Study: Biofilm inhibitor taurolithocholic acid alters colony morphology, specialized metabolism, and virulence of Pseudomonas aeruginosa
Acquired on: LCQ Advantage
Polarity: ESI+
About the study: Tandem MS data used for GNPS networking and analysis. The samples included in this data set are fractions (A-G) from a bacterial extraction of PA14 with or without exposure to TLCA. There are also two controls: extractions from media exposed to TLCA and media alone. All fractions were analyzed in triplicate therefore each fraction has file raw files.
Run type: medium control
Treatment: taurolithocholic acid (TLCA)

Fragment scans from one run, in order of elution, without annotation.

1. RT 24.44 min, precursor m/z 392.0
intense [>50%]	149.0, 278.7
moderate [10-50%]	166.7, 260.5
faint [<10%]	112.7, 150.1, 162.9, 180.6, 259.2

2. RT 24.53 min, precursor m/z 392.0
intense [>50%]	149.0, 278.7
moderate [10-50%]	166.8, 260.5
faint [<10%]	112.5, 150.2, 163.0, 166.1, 180.5, 259.6, 277.7

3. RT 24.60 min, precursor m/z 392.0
intense [>50%]	149.0, 166.8, 278.7
moderate [10-50%]	260.3
faint [<10%]	162.9, 166.1, 180.7, 279.7

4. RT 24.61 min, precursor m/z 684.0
intense [>50%]	358.6, 428.8
moderate [10-50%]	354.9, 372.5
faint [<10%]	238.2, 240.8, 267.0, 269.0, 284.7, 298.8, 342.4, 351.0, 356.7, 357.7, 385.9, 390.2, 394.5, 418.4, 420.1, 446.2, 460.1, 460.7

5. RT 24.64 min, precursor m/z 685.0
intense [>50%]	358.5, 428.8
moderate [10-50%]	340.8, 357.7, 359.6, 372.5, 429.8, 460.4
faint [<10%]	268.9, 284.5, 294.8, 298.9, 324.9, 342.3, 354.8, 356.0, 356.7, 373.4, 386.6, 390.0, 444.7, 459.6

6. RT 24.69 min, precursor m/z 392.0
intense [>50%]	149.0, 166.8, 278.7
moderate [10-50%]	260.5
faint [<10%]	112.6, 163.0, 259.5

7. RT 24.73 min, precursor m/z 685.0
intense [>50%]	358.5, 428.8
moderate [10-50%]	354.9, 359.4, 372.5, 429.8, 460.6
faint [<10%]	224.5, 238.4, 268.9, 284.6, 294.5, 298.2, 306.7, 325.0, 340.8, 342.1, 354.1, 356.4, 373.6, 386.5, 653.4

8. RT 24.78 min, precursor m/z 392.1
intense [>50%]	149.0, 278.7
moderate [10-50%]	166.8
faint [<10%]	112.6, 150.0, 163.0, 165.9, 260.5, 278.0, 279.8

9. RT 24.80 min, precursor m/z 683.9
intense [>50%]	358.5, 428.8
moderate [10-50%]	284.7, 354.8, 372.8, 460.6
faint [<10%]	238.4, 266.8, 268.9, 297.1, 298.4, 325.1, 341.0, 342.2, 356.7, 386.9, 400.8, 457.3, 564.7

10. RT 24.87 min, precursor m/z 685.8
intense [>50%]	358.6, 428.9, 429.9
moderate [10-50%]	356.5, 359.7, 360.5, 372.4, 373.4, 430.9, 461.5
faint [<10%]	253.9, 268.8, 269.9, 298.6, 325.0, 325.9, 341.8, 354.7, 355.3, 374.5, 385.9, 387.3

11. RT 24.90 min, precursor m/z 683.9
intense [>50%]	358.6, 428.8
moderate [10-50%]	354.8, 357.9, 372.6, 460.4
faint [<10%]	266.9, 269.0, 284.7, 291.5, 298.3, 316.5, 325.1, 340.8, 342.3, 356.5, 370.9, 647.0

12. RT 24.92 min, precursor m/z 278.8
intense [>50%]	149.0, 166.7, 204.6
moderate [10-50%]	244.7, 250.6, 263.7, 264.8
faint [<10%]	132.9, 173.0, 180.5, 181.1, 189.0, 233.0, 242.6, 246.8, 260.9, 276.8

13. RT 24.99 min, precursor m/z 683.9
intense [>50%]	358.5, 428.9
moderate [10-50%]	354.9, 372.4
faint [<10%]	240.8, 265.0, 267.0, 268.9, 284.6, 298.7, 316.1, 325.0, 340.9, 342.5, 356.8, 386.7, 389.9, 457.6, 458.5, 460.5, 639.0

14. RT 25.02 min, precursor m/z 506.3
intense [>50%]	205.9, 311.4, 367.9, 393.6, 442.5, 453.0, 460.8, 504.6
moderate [10-50%]	219.7, 287.5, 348.2, 352.4, 375.0, 387.8, 441.7, 443.1, 491.0, 497.2
faint [<10%]	470.9

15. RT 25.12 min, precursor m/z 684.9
intense [>50%]	358.6, 428.8
moderate [10-50%]	354.9, 359.5, 372.3, 429.8
faint [<10%]	268.9, 284.8, 298.6, 312.7, 325.2, 340.9, 342.9, 356.1, 356.9, 357.7, 373.4, 386.5, 389.6, 444.7, 460.4, 461.4

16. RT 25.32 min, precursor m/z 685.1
intense [>50%]	358.5, 428.8, 429.8
moderate [10-50%]	354.9, 357.8, 359.5, 372.6, 373.6
faint [<10%]	268.9, 270.1, 284.7, 298.6, 325.1, 341.0, 341.9, 343.6, 355.9, 371.0, 390.2, 445.8, 460.3, 461.4

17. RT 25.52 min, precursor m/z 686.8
intense [>50%]	430.8
moderate [10-50%]	356.4, 357.1, 358.6, 359.6, 360.5, 372.5, 373.6, 374.6, 428.9, 429.9
faint [<10%]	269.0, 285.7, 325.2, 327.1, 342.1, 354.8, 361.6, 431.9, 446.0, 462.6, 490.8

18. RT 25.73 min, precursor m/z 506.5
intense [>50%]	294.8, 345.8, 349.0, 400.6, 466.5, 474.7, 477.0, 477.9, 492.2, 493.7, 500.4
moderate [10-50%]	156.7, 246.7, 322.0, 334.5, 351.0, 380.7, 384.6, 387.8, 394.9, 418.5, 460.6

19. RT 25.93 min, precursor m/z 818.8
intense [>50%]	493.0, 509.3, 750.1, 787.0, 809.0
moderate [10-50%]	365.7, 451.1, 657.3, 736.3, 738.3, 800.6
faint [<10%]	758.2

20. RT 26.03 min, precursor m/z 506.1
intense [>50%]	237.0, 371.5, 407.5
moderate [10-50%]	200.3, 206.0, 227.2, 277.0, 311.6, 322.2, 323.3, 362.2, 392.7, 400.8, 459.1, 475.0, 488.0, 496.2
faint [<10%]	424.5, 453.2

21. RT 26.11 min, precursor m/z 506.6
intense [>50%]	393.7, 395.1, 419.0, 504.6
moderate [10-50%]	264.4, 294.2, 300.1, 318.5, 331.1, 351.2, 356.4, 360.7, 362.3, 368.7, 374.1, 390.5, 396.9, 422.7, 432.6, 433.4, 473.9, 492.9

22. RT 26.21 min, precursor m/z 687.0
intense [>50%]	360.6, 430.8
moderate [10-50%]	356.7, 357.9, 358.6, 359.6, 374.6, 428.9, 429.9, 431.8
faint [<10%]	284.5, 298.7, 326.6, 342.8, 354.9, 355.8, 361.6, 370.9, 372.1, 372.8, 373.9, 462.5

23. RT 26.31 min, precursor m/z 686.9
intense [>50%]	430.8
moderate [10-50%]	358.1, 358.7, 359.6, 360.6, 374.6, 428.9, 429.9
faint [<10%]	268.9, 270.9, 284.6, 325.1, 341.0, 342.9, 355.0, 356.0, 356.9, 372.7, 373.8, 431.8, 460.3, 462.5

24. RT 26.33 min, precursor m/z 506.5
intense [>50%]	368.1, 378.9, 382.8, 406.0, 423.7, 460.9, 480.5, 506.3
moderate [10-50%]	170.7, 226.4, 282.0, 282.7, 292.8, 313.4, 365.2, 379.8, 405.3, 419.1, 420.9, 469.0, 478.0
faint [<10%]	154.8

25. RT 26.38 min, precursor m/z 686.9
intense [>50%]	430.9
moderate [10-50%]	356.9, 358.6, 359.6, 360.6, 372.6, 428.8, 429.8
faint [<10%]	286.6, 298.4, 300.6, 325.1, 327.1, 342.6, 344.4, 355.8, 357.7, 374.0, 374.8, 431.8, 460.2, 462.4

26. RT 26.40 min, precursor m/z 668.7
intense [>50%]	338.1, 361.0, 466.5, 651.2
moderate [10-50%]	172.8, 312.4, 457.2, 486.7, 522.1, 549.3, 633.1
faint [<10%]	342.2, 439.9, 456.4, 536.6, 635.9

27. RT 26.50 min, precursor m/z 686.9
intense [>50%]	430.8
moderate [10-50%]	356.8, 358.6, 359.7, 360.6, 428.9, 429.9
faint [<10%]	266.9, 284.5, 285.7, 325.1, 327.0, 354.8, 355.9, 357.7, 372.5, 373.7, 374.7, 431.9, 460.2, 461.6, 462.6

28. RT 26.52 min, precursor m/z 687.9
intense [>50%]	359.5, 360.6, 429.9, 431.0, 431.9
moderate [10-50%]	270.0, 356.8, 357.8, 358.5, 361.5, 373.4, 374.7, 428.9, 462.5, 463.6
faint [<10%]	284.2, 355.9, 362.5, 387.4, 388.4, 432.8, 461.6

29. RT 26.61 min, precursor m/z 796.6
intense [>50%]	642.7
moderate [10-50%]	355.1, 516.3, 560.6, 639.4, 647.4, 664.2, 680.3, 754.4
faint [<10%]	552.1

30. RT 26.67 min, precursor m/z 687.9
intense [>50%]	360.5, 430.8, 431.8
moderate [10-50%]	355.9, 357.1, 358.2, 359.6, 361.5, 374.1, 375.1, 428.9, 429.9, 432.8, 463.4
faint [<10%]	285.7, 298.6, 300.8, 342.6, 344.2, 358.9, 373.0, 462.4

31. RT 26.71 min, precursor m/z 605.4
intense [>50%]	493.1, 595.0
moderate [10-50%]	361.8, 425.6, 437.0, 483.0, 549.2
faint [<10%]	313.8, 315.9, 329.4, 353.8, 369.5, 418.8, 440.3, 464.2, 477.6, 478.6, 481.9, 587.1, 594.2, 596.0, 605.2

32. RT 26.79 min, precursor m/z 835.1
intense [>50%]	504.4, 575.2, 760.2, 789.3
moderate [10-50%]	280.8, 297.1, 298.5, 356.9, 371.1, 431.8, 438.8, 445.8, 506.0, 507.4, 606.9, 619.2, 691.2, 817.1, 821.3, 834.7
faint [<10%]	320.4, 772.7

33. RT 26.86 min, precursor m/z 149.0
intense [>50%]	116.7
moderate [10-50%]	101.6, 134.5
faint [<10%]	130.0, 148.9

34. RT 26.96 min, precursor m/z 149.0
intense [>50%]	116.6
moderate [10-50%]	84.8, 134.5
faint [<10%]	60.8, 130.0, 131.1, 147.2, 148.6

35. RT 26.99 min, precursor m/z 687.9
intense [>50%]	359.6, 360.6, 430.9, 431.8
moderate [10-50%]	342.0, 343.9, 356.9, 357.8, 358.6, 361.6, 374.6, 375.6, 429.0, 429.9, 432.8
faint [<10%]	343.0, 354.9, 355.9, 372.6, 373.6, 461.1, 462.2

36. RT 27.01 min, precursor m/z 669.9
intense [>50%]	385.7, 440.3, 623.1, 637.2
moderate [10-50%]	519.2, 555.1, 619.0

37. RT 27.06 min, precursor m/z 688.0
intense [>50%]	358.4, 360.5, 429.9, 430.9, 431.9
moderate [10-50%]	284.7, 343.7, 355.0, 357.1, 359.6, 361.5, 373.8, 428.8, 432.8, 461.8, 462.5
faint [<10%]	268.7, 299.0, 356.0, 362.5, 374.7, 460.8

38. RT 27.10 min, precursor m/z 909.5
intense [>50%]	298.3, 355.7, 429.9, 434.7, 445.1, 883.5, 909.5
moderate [10-50%]	280.4, 325.4, 354.9, 368.4, 518.1, 520.1, 563.9, 566.1, 579.1, 589.9, 781.0, 863.5, 873.7, 876.1, 894.1

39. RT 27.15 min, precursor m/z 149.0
intense [>50%]	116.7, 134.6
moderate [10-50%]	136.7, 148.6
faint [<10%]	130.8, 135.6

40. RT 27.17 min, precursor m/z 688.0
intense [>50%]	358.4, 360.5, 429.9, 430.9, 431.9
moderate [10-50%]	356.0, 356.9, 359.6, 361.6, 374.7, 428.9
faint [<10%]	286.8, 297.1, 299.6, 326.9, 343.8, 375.7, 376.8, 402.9, 432.8, 461.7, 462.6

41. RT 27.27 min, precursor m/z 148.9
intense [>50%]	116.8, 134.4
moderate [10-50%]	46.3, 129.8
faint [<10%]	131.0

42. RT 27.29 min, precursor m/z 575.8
intense [>50%]	425.8, 519.4
moderate [10-50%]	283.3, 313.2, 314.2, 329.1, 361.5, 369.1, 369.9, 394.6, 410.9, 419.1, 426.9, 435.9, 440.0, 462.9, 463.8, 482.8, 483.5, 497.7, 535.0, 536.0

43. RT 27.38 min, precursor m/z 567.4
intense [>50%]	305.4, 354.5, 401.0, 417.7, 426.1, 498.3
moderate [10-50%]	284.0, 340.9, 362.1, 371.0, 382.6, 387.4, 391.9, 401.6, 462.6, 475.0, 484.1, 518.8, 538.2, 539.2, 548.5, 556.0

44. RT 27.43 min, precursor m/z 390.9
intense [>50%]	149.0, 278.7
moderate [10-50%]	166.8, 260.5
faint [<10%]	112.5, 163.0, 180.6

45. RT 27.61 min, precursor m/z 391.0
intense [>50%]	149.0, 166.7, 278.7
moderate [10-50%]	260.5
faint [<10%]	112.6, 163.0

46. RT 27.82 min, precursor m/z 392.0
intense [>50%]	149.0, 166.7, 278.7
moderate [10-50%]	260.5
faint [<10%]	112.5, 163.1, 167.8, 261.6, 277.9, 279.7

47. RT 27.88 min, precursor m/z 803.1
intense [>50%]	514.0, 690.4
moderate [10-50%]	365.9, 492.3, 502.7, 546.9, 691.0, 703.3

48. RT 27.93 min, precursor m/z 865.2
intense [>50%]	475.0, 506.4
moderate [10-50%]	316.8, 334.3, 348.6, 352.4, 394.2, 490.8, 491.9, 492.6, 504.6, 505.6
faint [<10%]	332.8, 366.5, 379.4, 398.2, 476.5, 486.6, 489.9, 497.3, 669.4, 865.5

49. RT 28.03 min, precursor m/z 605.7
intense [>50%]	493.1, 549.2, 595.0
moderate [10-50%]	369.7, 418.1, 425.1, 426.0, 482.8, 549.9, 596.0
faint [<10%]	194.6, 313.5, 329.8, 352.4, 409.8, 416.9, 437.5, 439.3, 456.0, 462.4, 511.1, 605.3

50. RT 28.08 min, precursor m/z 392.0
intense [>50%]	149.0, 166.8, 278.7
faint [<10%]	112.8, 162.9, 180.6, 259.9, 260.6

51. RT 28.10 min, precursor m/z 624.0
intense [>50%]	238.6, 294.8
moderate [10-50%]	206.9, 220.9, 222.7, 224.9, 240.7, 252.6, 266.8, 282.7, 297.6, 298.5, 312.1, 321.8, 343.3, 458.6, 460.0, 606.6, 624.3
faint [<10%]	263.7, 496.0, 605.4

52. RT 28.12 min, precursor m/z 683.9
intense [>50%]	358.4, 428.8
moderate [10-50%]	354.9, 356.7, 372.5, 460.5, 655.1
faint [<10%]	281.1, 284.7, 325.4, 340.9, 365.0, 373.6, 386.4, 388.8, 428.2, 492.5, 571.9, 638.2, 651.2, 667.2, 673.8

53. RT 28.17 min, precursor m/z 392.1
intense [>50%]	149.0, 278.8
moderate [10-50%]	166.7, 260.6
faint [<10%]	150.1, 163.0, 180.7, 259.3, 278.1, 279.8

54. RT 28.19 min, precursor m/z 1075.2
intense [>50%]	340.8, 1029.7
moderate [10-50%]	716.8, 748.9, 1056.8
faint [<10%]	763.7

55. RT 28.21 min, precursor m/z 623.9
intense [>50%]	224.7, 294.7, 326.6, 368.7, 606.0
moderate [10-50%]	222.9, 237.3, 238.4, 252.1, 253.8, 298.7, 308.8, 312.6, 327.7, 591.5, 624.1
faint [<10%]	191.1, 208.2, 280.8, 366.8

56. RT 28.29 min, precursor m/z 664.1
intense [>50%]	607.1
moderate [10-50%]	551.0, 603.5, 608.2
faint [<10%]	322.1, 355.2, 495.4, 552.0, 638.3

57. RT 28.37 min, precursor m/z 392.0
intense [>50%]	149.1, 278.7
moderate [10-50%]	166.8, 260.5
faint [<10%]	150.0, 259.0, 279.8

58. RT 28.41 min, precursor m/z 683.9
intense [>50%]	358.3, 428.7
moderate [10-50%]	208.6
faint [<10%]	220.8, 224.7, 251.3, 266.7, 268.9, 280.9, 285.0, 298.2, 308.7, 325.3, 355.2, 368.7, 446.8

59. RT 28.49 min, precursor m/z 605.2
intense [>50%]	549.1, 595.1
moderate [10-50%]	297.9, 361.6, 403.9, 415.5, 416.4, 493.1, 494.5, 587.1
faint [<10%]	250.6, 259.3, 278.7, 352.3, 418.3, 424.2, 495.8, 504.8, 522.0, 529.1, 569.3, 595.9

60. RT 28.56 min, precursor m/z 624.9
intense [>50%]	238.5, 312.4, 369.2
moderate [10-50%]	207.0, 236.5, 237.6, 294.7, 297.0, 327.8, 354.1, 354.9, 385.8, 437.0, 469.7, 545.0, 589.0, 606.4
faint [<10%]	221.0, 295.9, 313.1

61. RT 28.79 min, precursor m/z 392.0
intense [>50%]	149.0, 166.7, 278.7
moderate [10-50%]	260.4
faint [<10%]	112.7, 150.0, 163.0, 279.8

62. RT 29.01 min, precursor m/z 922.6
intense [>50%]	575.1, 593.3, 631.2, 869.4, 905.2
moderate [10-50%]	313.0, 350.7, 366.7, 497.2, 500.5, 532.2, 539.3, 589.4, 607.4, 613.2, 649.5, 757.5, 759.2, 851.8, 887.4, 903.3, 905.9

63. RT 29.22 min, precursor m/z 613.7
intense [>50%]	463.0, 574.9
moderate [10-50%]	305.4, 342.7, 386.5, 417.7, 456.3, 480.8, 497.8, 498.8, 580.0
faint [<10%]	245.0, 358.7, 418.4, 419.1, 436.7, 447.0, 457.0, 462.2, 530.3, 595.2, 611.0
